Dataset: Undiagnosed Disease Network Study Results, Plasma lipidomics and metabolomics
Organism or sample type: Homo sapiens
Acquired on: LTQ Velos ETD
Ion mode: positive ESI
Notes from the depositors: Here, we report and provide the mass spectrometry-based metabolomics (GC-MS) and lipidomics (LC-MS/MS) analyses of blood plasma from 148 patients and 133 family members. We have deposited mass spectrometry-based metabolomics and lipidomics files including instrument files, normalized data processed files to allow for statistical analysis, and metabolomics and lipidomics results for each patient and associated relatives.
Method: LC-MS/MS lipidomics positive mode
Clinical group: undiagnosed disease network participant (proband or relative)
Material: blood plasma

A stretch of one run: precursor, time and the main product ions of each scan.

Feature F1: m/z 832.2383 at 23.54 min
# Peak m/z	INTENSITY
355.070	9999
281.051	4983
221.084	4882
299.061	3330
149.045	2967
415.037	2582
341.017	2577
184.073	2086
285.010	1997
359.029	1836
239.095	1481
225.043	1391
400.984	1362
266.999	1028
147.066	900
344.976	802
207.032	620
326.965	589

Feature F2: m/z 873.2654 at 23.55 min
# Peak m/z	INTENSITY
813.585	9999
814.549	5185
854.606	4301
855.600	3759
812.635	1935
843.207	1423
856.483	1135
837.518	1106
826.752	953
827.675	925
699.480	819
797.701	795
841.904	699
748.205	682
711.509	671
740.494	601
788.466	579
309.270	560

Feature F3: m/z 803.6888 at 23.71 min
# Peak m/z	INTENSITY
183.987	9999
185.016	1753
784.694	1582
785.648	1086
186.043	462

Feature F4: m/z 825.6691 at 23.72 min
# Peak m/z	INTENSITY
766.598	9999
642.606	6747
825.677	2551
641.603	2055
765.597	1804
640.600	671
146.982	624

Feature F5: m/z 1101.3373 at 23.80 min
# Peak m/z	INTENSITY
237.079	9999
238.080	2127
239.076	1266
223.064	860
311.098	596
207.069	472
163.060	442

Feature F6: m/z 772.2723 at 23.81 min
# Peak m/z	INTENSITY
221.084	9999
225.043	5883
149.045	4731
281.051	4150
239.095	3005
299.061	2634
207.032	2108
295.103	1946
147.065	1515
355.070	974
369.121	719
167.055	522
209.012	411

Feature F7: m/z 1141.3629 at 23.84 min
# Peak m/z	INTENSITY
1039.678	9999
1082.917	8993
949.454	8012
1124.001	7485
1111.311	6093
619.463	5488
541.299	5175
1078.787	5058
914.473	4951
1084.716	4311
601.638	4267
869.127	4126
1112.524	3764
483.356	3737
1083.897	3662
1034.800	3654
1057.549	3637
1037.823	3471

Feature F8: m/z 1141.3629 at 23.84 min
# Peak m/z	INTENSITY
1122.789	9999
1123.776	6937
823.648	5171
901.736	3009
1103.039	2891
800.646	2548
821.068	2544
1055.815	2199
1080.880	2143
1022.647	2134
979.931	2047
834.261	2040
900.687	1996
707.340	1929
740.806	1924
824.646	1897
1108.750	1801
661.682	1742

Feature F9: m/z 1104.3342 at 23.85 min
# Peak m/z	INTENSITY
237.079	9999
238.080	3542
239.076	3369
223.065	583
207.069	419

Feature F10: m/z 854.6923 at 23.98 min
# Peak m/z	INTENSITY
184.005	9999
795.594	797
184.945	656
794.583	442

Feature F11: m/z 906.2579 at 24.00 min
# Peak m/z	INTENSITY
355.070	9999
341.017	8251
221.084	7446
281.051	5620
359.028	5512
149.045	4421
184.073	3601
299.061	3569
429.088	3484
225.043	3379
285.009	2895
415.037	2298
239.095	2279
400.984	1728
266.999	1543
147.066	1452
207.032	1349
344.977	718

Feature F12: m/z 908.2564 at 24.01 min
# Peak m/z	INTENSITY
355.070	9999
221.084	9232
341.017	8022
149.045	7114
359.028	6093
281.051	5546
357.067	5288
225.043	4746
356.070	4611
343.015	4006
299.061	3820
342.018	3459
361.026	3259
285.009	3139
239.095	2627
429.088	2484
360.028	2430
282.052	2342

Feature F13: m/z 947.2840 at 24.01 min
# Peak m/z	INTENSITY
928.658	9999
929.753	7929
887.749	6246
911.840	3677
861.708	3159
907.637	3159
910.837	3094
886.706	3058
889.541	2952
844.981	2647
741.557	2303
914.978	2170
705.366	2016
864.713	1913
859.737	1776
891.326	1751
903.732	1686
549.474	1675

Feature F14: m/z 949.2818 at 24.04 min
# Peak m/z	INTENSITY
931.916	9999
912.627	9832
913.526	8571
864.703	6205
684.959	5463
891.853	4401
931.080	4302
799.489	4276
887.572	3912
863.796	3826
860.854	3031
846.658	2755
888.545	2511
787.200	2412
770.777	2391
659.287	2170
932.701	2165
693.249	1949

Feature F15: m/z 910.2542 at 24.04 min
# Peak m/z	INTENSITY
221.084	9999
343.015	9527
357.067	9434
149.045	7828
355.069	7515
341.017	6261
361.025	5886
356.070	5859
281.051	5336
225.043	5263
359.030	5069
342.018	5061
283.048	4260
299.060	4005
222.084	3910
223.080	3866
358.068	3804
282.051	3351

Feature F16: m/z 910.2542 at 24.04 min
# Peak m/z	INTENSITY
431.039	9999
430.026	5568
432.019	4759
357.035	4415
429.072	4042
433.042	3623
355.016	2622
356.074	2438
358.048	2384
343.016	2197
341.040	1847
892.947	1511
358.987	1330
283.009	1118
341.990	1036
825.686	849
281.072	806
343.995	705

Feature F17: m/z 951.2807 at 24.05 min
# Peak m/z	INTENSITY
866.372	9999
933.718	5664
891.555	5261
548.477	4001
932.843	3931
915.700	2984
892.680	2627
914.787	2429
821.702	2313
869.680	2283
876.953	1976
906.841	1863
533.360	1537
916.678	1478
884.320	1473
739.653	1449
478.177	1424
890.368	1413

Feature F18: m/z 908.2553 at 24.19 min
# Peak m/z	INTENSITY
184.073	9999
221.084	5131
355.069	4633
341.017	4096
149.045	3220
359.028	3081
357.067	2658
281.051	2585
225.043	2312
356.071	2220
343.015	2208
299.061	2120
185.077	1660
342.019	1614
361.026	1529
186.078	1366
285.009	1323
147.066	1248

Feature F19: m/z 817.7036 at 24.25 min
# Peak m/z	INTENSITY
183.976	9999
184.983	2688
799.551	2558
185.970	901

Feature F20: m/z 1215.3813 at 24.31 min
# Peak m/z	INTENSITY
838.678	9999
1165.935	4457
821.520	4337
449.104	3743
837.604	3115
1131.268	2691
1031.048	2640
744.770	2078
1127.796	2032
1164.960	2003
863.389	1997
1167.994	1813
1131.994	1606
1197.874	1517
852.947	1499
319.212	1451
1198.854	1444
983.853	1436

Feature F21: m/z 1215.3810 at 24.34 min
# Peak m/z	INTENSITY
1196.947	9999
1198.055	7385
1130.306	5349
837.738	3817
1155.019	2670
1168.866	2575
1024.994	2425
809.296	2296
1178.987	2163
934.915	1994
1156.676	1955
615.404	1916
1179.964	1885
1069.940	1839
984.532	1734
1011.228	1626
688.597	1597
838.693	1566

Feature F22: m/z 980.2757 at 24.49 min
# Peak m/z	INTENSITY
281.051	9999
341.017	9018
221.084	8637
355.070	8061
149.045	6791
299.061	6396
359.028	6064
225.043	5014
415.037	4604
285.010	2666
239.095	2472
429.088	2246
147.065	1940
400.984	1893
266.999	1789
207.032	1765
344.976	1493
326.965	1148

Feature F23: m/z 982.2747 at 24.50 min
# Peak m/z	INTENSITY
221.084	9999
281.051	9955
149.045	9364
341.017	8124
355.070	6991
225.043	6064
299.061	6035
359.028	5478
343.015	3332
282.051	3300
356.070	3222
357.067	3220
342.018	3066
415.036	3059
147.065	3003
285.009	2961
239.095	2837
283.048	2697

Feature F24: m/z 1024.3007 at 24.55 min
# Peak m/z	INTENSITY
1005.901	9999
1006.949	6286
966.900	5823
981.174	4982
1007.927	4255
282.306	3715
935.728	3457
988.733	3457
909.642	3126
964.075	3121
942.027	2966
939.964	2827
820.499	2820
965.800	2563
671.055	2531
617.667	2348
986.380	2062
853.885	1982

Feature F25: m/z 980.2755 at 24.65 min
# Peak m/z	INTENSITY
281.051	9999
341.017	9916
355.069	8622
221.084	8339
149.045	7226
299.061	6684
359.028	6357
225.043	4909
415.037	4907
285.009	2429
147.066	2331
239.094	2152
207.032	2135
429.089	2109
266.998	1971
400.984	1905
326.967	1223
344.977	1027

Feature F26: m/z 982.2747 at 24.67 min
# Peak m/z	INTENSITY
221.085	9999
281.051	9241
149.045	7273
355.070	7131
341.017	6766
299.061	5789
225.043	4865
359.027	4259
285.008	3084
417.033	3015
343.018	2877
342.019	2857
357.066	2671
361.026	2519
283.048	2450
356.072	2448
147.065	2374
207.030	2213

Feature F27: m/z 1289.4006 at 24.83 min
# Peak m/z	INTENSITY
1271.028	9999
1229.025	7268
1271.941	4703
1232.083	4287
1204.388	3571
1204.991	3158
1117.147	2931
1231.012	2906
977.842	2721
971.149	2348
1198.781	2302
1156.939	2073
1202.314	2053
1158.136	1850
850.383	1777
1090.937	1709
955.047	1675
1236.739	1604

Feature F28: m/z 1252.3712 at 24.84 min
# Peak m/z	INTENSITY
1203.281	9999
1202.302	1644
981.278	617
903.703	429

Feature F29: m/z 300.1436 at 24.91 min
# Peak m/z	INTENSITY
282.249	9999
283.214	5742
241.105	2800
97.101	1860
244.929	1551
258.229	1399
273.180	954
186.886	944
240.153	906
99.109	796
280.155	778
210.936	617
195.109	555
222.131	442
123.117	424

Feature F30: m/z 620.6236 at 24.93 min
# Peak m/z	INTENSITY
602.496	9999
601.505	8056
265.162	5356
264.160	4865
266.165	1788
590.508	1559
251.164	1556
250.162	1349
589.514	1039
283.197	751
282.177	652
355.277	548
252.191	502

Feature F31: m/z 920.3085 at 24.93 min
# Peak m/z	INTENSITY
221.084	9999
225.043	6235
149.045	4306
281.051	3986
239.095	2776
299.061	2719
207.032	2137
295.103	1618
147.065	1546
355.069	1085
184.073	618
369.121	617
209.011	546
167.055	527

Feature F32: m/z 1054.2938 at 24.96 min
# Peak m/z	INTENSITY
281.051	9999
355.069	9828
221.084	9398
149.045	7553
341.017	6606
299.061	6376
225.043	5727
356.069	4792
359.029	4702
285.010	4191
342.017	3103
282.051	2863
239.095	2844
415.036	2697
266.999	2524
147.066	2396
222.084	2383
207.032	1930

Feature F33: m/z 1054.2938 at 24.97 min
# Peak m/z	INTENSITY
355.069	9999
221.084	9350
281.051	8739
341.017	6508
299.061	6161
149.045	6132
225.043	5253
359.028	4636
415.036	3715
285.009	3674
239.095	2315
266.999	2169
400.984	2003
147.065	1963
207.032	1744
344.976	1390
429.088	1362
326.966	1227

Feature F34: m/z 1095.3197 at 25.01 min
# Peak m/z	INTENSITY
1077.729	9999
813.613	5523
1076.921	5207
1075.540	5136
1074.634	4006
750.764	3651
952.687	3176
1050.816	3058
775.459	2991
402.245	2817
1035.894	2768
786.433	2414
934.968	2193
785.358	2056
641.760	2047
1007.947	1998
1010.495	1968
935.906	1641

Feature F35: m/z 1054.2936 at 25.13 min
# Peak m/z	INTENSITY
355.069	9999
281.051	9281
221.084	9120
341.018	7236
299.061	7031
149.045	6078
359.028	5302
225.043	5092
415.037	3969
285.009	3757
266.998	2379
239.095	2269
344.975	2241
207.032	2098
147.065	1847
400.984	1847
429.088	1172
326.965	1155

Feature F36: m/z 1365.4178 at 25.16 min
# Peak m/z	INTENSITY
1347.546	9999
1198.526	7824
1281.088	6374
1318.955	5909
1306.358	5260
1348.506	2936
1280.082	2903
810.654	2772
1123.781	2637
1073.109	2625
1248.261	2568
1249.039	2538
643.333	2514
1304.134	2420
1039.678	2349
1302.840	2282
1121.116	2249
1291.368	2155

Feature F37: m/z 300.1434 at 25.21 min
# Peak m/z	INTENSITY
283.156	9999
282.072	9262
254.115	2715
265.090	2258
126.061	1954
136.037	1902
210.102	1843
168.134	1781
252.024	1694
240.141	1578
272.303	1571
266.261	1467
247.184	1343
155.013	1334
207.144	1315
176.039	1294
185.930	1218
242.000	1131

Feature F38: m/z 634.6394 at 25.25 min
# Peak m/z	INTENSITY
616.538	9999
265.180	4948
264.191	3989
615.657	2817
266.174	2115
604.561	1592
283.198	662
282.187	517
369.309	466

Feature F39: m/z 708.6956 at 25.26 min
# Peak m/z	INTENSITY
650.607	9999
632.649	6362
690.574	5807
691.483	3406
673.503	2318
648.591	1708
672.600	1228
409.358	1186
663.425	1141
603.627	877
411.401	867
652.411	799
689.600	799
516.374	775
651.620	702
662.247	668
578.378	644
582.314	625

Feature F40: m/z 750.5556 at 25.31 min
# Peak m/z	INTENSITY
433.354	9999
432.351	6806
264.268	3564
434.357	2130
451.365	1579
493.374	1409
450.359	911
282.278	527
265.271	450
492.369	419

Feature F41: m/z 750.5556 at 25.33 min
# Peak m/z	INTENSITY
433.318	9999
432.406	6884
732.611	4089
632.592	3115
733.617	2403
671.677	2002
731.602	1855
434.332	1662
715.562	1364
690.515	1300
626.552	1299
390.287	1006
663.509	971
670.879	902
672.648	723
665.433	616
689.602	475
614.633	456

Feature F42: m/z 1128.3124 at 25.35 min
# Peak m/z	INTENSITY
221.084	9999
281.051	8398
149.045	7885
355.070	7201
341.017	7162
225.043	6508
299.061	5351
359.028	5317
285.009	4038
356.070	3801
342.017	2929
239.095	2832
282.051	2832
207.032	2673
415.036	2541
147.066	2394
266.999	2353
400.984	2314

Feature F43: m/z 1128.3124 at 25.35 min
# Peak m/z	INTENSITY
221.084	9999
355.070	9843
281.051	9379
341.018	8817
149.045	7148
225.043	6279
359.029	6196
299.062	6049
285.010	4772
415.037	3300
239.095	3000
400.984	2929
266.999	2624
207.032	2351
147.066	2163
429.089	2088
344.977	1876
326.966	1328

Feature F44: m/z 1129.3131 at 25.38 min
# Peak m/z	INTENSITY
221.084	9999
149.045	9398
281.051	7529
341.017	6367
225.043	6303
355.070	6181
299.061	5781
356.070	4599
359.029	4543
342.018	4028
357.067	3737
285.009	3691
239.095	3606
282.052	3481
222.085	3269
360.029	3188
343.016	3174
207.032	2617

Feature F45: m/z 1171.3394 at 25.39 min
# Peak m/z	INTENSITY
1153.035	9999
858.633	7328
1110.687	7189
1082.889	4447
982.919	4301
819.806	4284
1038.541	3525
1081.954	3173
1119.472	3059
737.457	3031
975.642	2736
919.281	2348
880.720	2082
755.291	2047
924.628	1960
1136.254	1927
616.462	1803
1073.085	1703

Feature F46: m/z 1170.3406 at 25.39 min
# Peak m/z	INTENSITY
1152.689	9999
1133.838	9416
1135.102	6798
486.499	5753
1047.210	5270
1108.359	4798
1112.958	4548
889.673	4368
827.631	3826
953.839	3470
883.041	2573
403.102	2566
1117.684	2411
1109.857	2154
925.872	2080
1121.722	1596
914.718	1136
972.011	913

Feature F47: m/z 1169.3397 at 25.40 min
# Peak m/z	INTENSITY
1151.119	9999
1133.775	6099
1111.598	4692
1049.843	4251
1084.716	3997
1108.949	3760
1036.853	3703
690.759	2904
944.852	2736
1121.864	2557
625.361	2510
1151.858	2358
997.784	1924
1066.891	1612
525.428	1589
896.930	1553
1011.762	1513
849.841	1509

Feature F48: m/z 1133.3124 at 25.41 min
# Peak m/z	INTENSITY
221.084	9999
149.045	9989
281.051	6684
343.016	6159
357.067	6154
225.043	5943
283.049	5162
355.071	5132
341.017	4717
361.026	4271
299.061	4261
282.052	4243
356.071	4043
359.030	4023
342.019	3938
223.080	3713
222.085	3562
285.010	3405

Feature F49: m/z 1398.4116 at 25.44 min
# Peak m/z	INTENSITY
1349.209	9999
1348.602	4121
1127.150	1260
1126.302	472

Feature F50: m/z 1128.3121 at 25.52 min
# Peak m/z	INTENSITY
221.084	9999
355.070	9945
281.051	9291
341.017	7548
149.045	7045
225.043	6420
299.061	6142
359.028	5175
285.009	4511
239.095	3066
415.037	2529
266.998	2295
400.982	2251
207.033	2248
147.066	1815
429.087	1636
344.976	1371
326.965	1232

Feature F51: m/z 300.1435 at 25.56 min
# Peak m/z	INTENSITY
283.076	9999
282.221	3552
114.077	2567
284.064	2362
239.188	1772
216.120	1661
265.191	1554
121.068	1467
184.126	1253
259.119	992
237.084	959
110.138	917
223.059	888
264.259	806
281.269	793
266.165	623
130.151	601
124.975	514

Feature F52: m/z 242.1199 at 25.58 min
# Peak m/z	INTENSITY
181.959	9999
224.089	4416
225.177	2641
183.032	2264
199.946	1603
206.119	1556
169.100	1030
196.117	1021
199.179	956
197.096	864
223.256	737
98.074	608
181.202	565
213.997	553
123.081	454
133.068	452
142.087	443

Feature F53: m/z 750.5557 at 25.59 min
# Peak m/z	INTENSITY
750.565	9999
453.366	7024
732.593	4594
733.621	4364
432.385	3286
715.487	2968
533.355	2871
451.373	2324
507.385	2196
479.448	2175
519.476	1747
561.448	1716
575.450	1713
690.483	1684
547.542	1527
465.375	1476
626.708	1243
692.514	1185

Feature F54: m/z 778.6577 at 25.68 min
# Peak m/z	INTENSITY
237.043	9999
221.048	8392
239.059	5366
253.037	4922
654.617	2207
271.048	1973
255.054	1951
209.011	1321
225.007	1230
620.052	901
193.017	881
243.017	855
736.828	807
416.729	770
171.884	756
769.105	750
483.791	703
316.773	688

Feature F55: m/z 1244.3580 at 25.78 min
# Peak m/z	INTENSITY
1226.914	9999
1227.955	3028
985.827	2809
1210.709	2639
1184.055	2075
1132.977	1649
1157.147	1629
1020.462	1613
1040.094	1220
1198.641	1035
551.323	1007
1194.803	978
1190.148	884
989.487	763
677.786	649
811.861	612
1161.964	603

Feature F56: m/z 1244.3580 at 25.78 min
# Peak m/z	INTENSITY
1225.903	9999
1226.964	2462
1184.168	1581
1209.032	1397
895.916	1191
1223.654	1166
1207.819	1159
1212.922	1086
651.857	1081
594.367	1079
804.698	953
1074.506	849
1157.058	811
1085.322	796
1155.162	777
803.602	746
1065.942	682
1104.636	676

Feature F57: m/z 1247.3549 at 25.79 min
# Peak m/z	INTENSITY
1228.820	9999
1230.381	6188
1229.582	5210
1189.830	4128
1212.510	3149
1218.816	3140
939.882	3032
938.855	2471
1191.642	2149
898.809	2146
1213.647	1950
1185.037	1812
761.506	1803
1169.789	1754
1043.755	1748
1186.931	1547
1073.929	1436
1116.962	1436

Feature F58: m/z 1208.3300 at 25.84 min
# Peak m/z	INTENSITY
341.014	9999
785.502	8455
485.340	8353
1019.414	8313
575.909	8070
420.046	7561
870.244	7504
400.349	7035
286.046	6933
527.535	6884
1026.415	6836
272.094	6296

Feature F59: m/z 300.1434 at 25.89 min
# Peak m/z	INTENSITY
240.230	9999
283.130	9371
98.968	8379
254.202	5695
138.108	3842
123.135	3743
172.141	3400
242.073	2892
166.027	2699
241.288	2531
272.210	2153
185.179	2141
177.099	1956
167.958	1828
181.217	1739
195.210	1722
258.974	1192
193.030	1052

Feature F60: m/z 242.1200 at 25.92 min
# Peak m/z	INTENSITY
182.048	9999
224.057	7621
225.219	5146
196.168	3098
183.085	1703
128.145	1603
200.135	1463
242.117	1366
184.059	1312
169.155	1092
206.187	928
111.079	770
194.966	726
167.219	583
156.096	567
184.891	490
172.192	464
97.091	445

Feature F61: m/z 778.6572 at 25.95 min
# Peak m/z	INTENSITY
237.043	9999
239.058	6755
221.048	6526
253.038	4241
209.012	3148
654.614	2062
255.053	1995
577.511	1969
576.506	1378
171.118	1365
227.021	1307
271.047	1224
573.281	962
184.073	926
461.391	909
390.148	860
176.785	829
332.092	814

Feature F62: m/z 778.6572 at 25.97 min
# Peak m/z	INTENSITY
743.500	9999
761.557	2055
760.708	1035
731.496	647

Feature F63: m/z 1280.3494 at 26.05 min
# Peak m/z	INTENSITY
355.067	9999
431.057	9550
429.083	9272
356.076	7621
429.987	7367
357.065	6679
505.134	5497
281.055	4755
504.222	4072
341.946	3476
283.084	3220
503.132	3205
341.012	3159
282.003	2922
343.067	2671
328.124	2541
358.090	2311
506.143	2295

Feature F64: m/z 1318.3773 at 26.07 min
# Peak m/z	INTENSITY
1301.818	9999
1267.923	9437
984.709	6070
1300.704	5146
1294.850	4186
1261.984	4125
1245.101	4066
1268.885	3463
1256.975	3455
975.637	3133
470.171	2622
899.697	2480
1257.987	2200
994.638	1829
998.402	918
1171.883	856
1263.657	628

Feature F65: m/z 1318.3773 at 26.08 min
# Peak m/z	INTENSITY
1300.064	9999
872.515	5228
991.961	4108
1301.238	4066
881.009	3906
1184.310	3716
950.123	2549
1171.581	2456
1256.355	2430
968.589	2167
1257.987	1870
1268.950	1755
1274.339	1742
1230.190	1737
1289.113	1696
841.429	1594
983.683	1571
1134.539	1474

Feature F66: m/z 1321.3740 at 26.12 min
# Peak m/z	INTENSITY
1302.817	9999
1261.059	9146
1033.779	3764
685.507	3698
1023.202	3559
1271.851	2641
1005.038	2262
1258.954	2191
1050.103	2109
1278.081	2069
1285.024	1931
1303.949	1926
1207.141	1883
846.732	1829
1080.159	1738
1199.270	1674
561.216	1656
1291.604	1627

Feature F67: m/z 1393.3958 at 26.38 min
# Peak m/z	INTENSITY
1375.829	9999
1357.941	7832
1374.951	7570
1348.712	3470
1321.133	3171
899.809	2646
1335.242	2513
1359.392	2440
1327.832	2204
1324.824	2161
797.723	1716
1305.220	1683
1331.131	1473
1377.389	1375
1376.585	1339
1332.810	1303
1120.544	1151
1122.040	1038

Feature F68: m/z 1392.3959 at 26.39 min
# Peak m/z	INTENSITY
1374.207	9999
1331.987	6077
1265.419	4135
1358.057	3952
601.598	3751
1357.087	3263
1079.599	2888
1246.042	2879
1039.577	2705
782.735	2523
1261.914	2109
1190.037	2052
571.680	1991
1374.934	1928
1132.252	1821
707.591	1782
915.864	1278
1134.054	1224

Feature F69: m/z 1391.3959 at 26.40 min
# Peak m/z	INTENSITY
1372.755	9999
1373.849	9538
1296.195	5614
1201.805	3272
1326.225	2985
1258.954	2848
1357.117	2558
1355.582	2396
540.539	2328
1219.191	2231
986.504	2023
1075.123	1989
1072.106	1941
1345.526	1749
1356.311	1699
1333.486	1652
597.539	1519
1041.796	1510

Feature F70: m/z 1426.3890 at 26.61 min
# Peak m/z	INTENSITY
429.061	9999
355.086	8134
341.009	4553
503.031	4523
430.053	3625
356.159	2881
431.080	2636
505.026	2319
504.227	1954
357.147	1625
342.008	1622
326.998	1544
325.078	1135
415.134	1002
369.400	749
577.162	732
325.965	640
328.106	504

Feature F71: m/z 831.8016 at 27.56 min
# Peak m/z	INTENSITY
572.553	9999
571.550	7900
524.475	3884
525.478	3703
570.547	1867
523.471	1256
225.222	572
575.505	503
272.297	437
95.085	417

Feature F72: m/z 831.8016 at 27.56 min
# Peak m/z	INTENSITY
572.478	9999
571.503	8002
524.416	3398
525.408	3354
570.516	2440
523.427	1199
814.686	910
575.511	693

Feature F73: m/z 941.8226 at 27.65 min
# Peak m/z	INTENSITY
858.020	9999
922.114	9149
910.983	9096
637.295	9057
472.114	8782
251.812	8452
145.921	8139
138.161	8108
151.936	7917
571.215	7855
164.129	7710
160.898	7683
552.504	7530
156.104	7507
364.134	7338
295.059	6990
101.997	6937

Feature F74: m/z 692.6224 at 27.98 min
# Peak m/z	INTENSITY
370.290	9999
371.250	6201
369.307	4360
675.601	2903
674.510	1814
